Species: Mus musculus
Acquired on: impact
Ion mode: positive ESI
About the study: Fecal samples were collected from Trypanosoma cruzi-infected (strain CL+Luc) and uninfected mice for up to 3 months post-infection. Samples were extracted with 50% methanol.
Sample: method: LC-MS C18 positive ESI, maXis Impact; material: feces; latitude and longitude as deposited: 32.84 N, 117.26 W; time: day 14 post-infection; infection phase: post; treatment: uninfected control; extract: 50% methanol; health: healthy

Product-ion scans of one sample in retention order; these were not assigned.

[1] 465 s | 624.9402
vs [above 50% of base peak]: m/z 622.028
s [15-50%]: m/z 117.096 / 131.074
m [4-15%]: m/z 103.081 / 175.139 / 233.178 / 540.008 / 591.395 / 591.889 / 623.031

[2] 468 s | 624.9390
vs [above 50% of base peak]: m/z 622.028
s [15-50%]: m/z 117.095 / 175.137
m [4-15%]: m/z 99.084 / 103.044 / 233.180 / 419.225 / 535.310 / 593.349 / 623.032

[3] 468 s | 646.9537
vs [above 50% of base peak]: m/z 117.096 / 175.136
s [15-50%]: m/z 103.044 / 108.091 / 233.179 / 405.211 / 463.253 / 620.417 / 637.377 / 643.421

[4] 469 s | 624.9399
vs [above 50% of base peak]: m/z 622.030
s [15-50%]: m/z 117.096 / 175.137 / 233.179 / 623.033
m [4-15%]: m/z 103.044 / 419.226 / 477.267 / 535.311 / 593.350

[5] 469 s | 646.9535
vs [above 50% of base peak]: m/z 117.096 / 175.139
s [15-50%]: m/z 87.052 / 99.084 / 103.045 / 115.081 / 157.125 / 637.372 / 643.427 / 643.928

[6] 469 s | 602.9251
vs [above 50% of base peak]: m/z 103.045 / 117.096 / 175.138
s [15-50%]: m/z 87.049 / 99.086 / 108.092 / 165.096 / 233.177 / 313.201 / 576.388

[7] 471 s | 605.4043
vs [above 50% of base peak]: m/z 103.044 / 117.095 / 165.095 / 175.136 / 375.201 / 491.287 / 549.328
s [15-50%]: m/z 157.107 / 313.203 / 433.241

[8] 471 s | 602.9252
vs [above 50% of base peak]: m/z 117.096 / 175.137 / 433.244
s [15-50%]: m/z 103.043 / 157.128 / 233.179 / 375.203 / 491.288 / 576.386 / 576.898

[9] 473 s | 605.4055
vs [above 50% of base peak]: m/z 87.049 / 117.095 / 175.138 / 433.240 / 549.325
s [15-50%]: m/z 103.044 / 165.095 / 233.177 / 389.255 / 491.281

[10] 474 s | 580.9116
vs [above 50% of base peak]: m/z 117.095 / 175.138
s [15-50%]: m/z 117.060 / 233.179 / 313.194 / 447.263 / 505.300 / 554.378 / 554.872 / 563.344

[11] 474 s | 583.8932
vs [above 50% of base peak]: m/z 117.096 / 175.136 / 554.375
s [15-50%]: m/z 115.081 / 389.214 / 389.250 / 447.260 / 505.300 / 554.872 / 563.345

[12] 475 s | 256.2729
vs [above 50% of base peak]: m/z 88.080 / 102.096
s [15-50%]: m/z 81.077 / 130.126
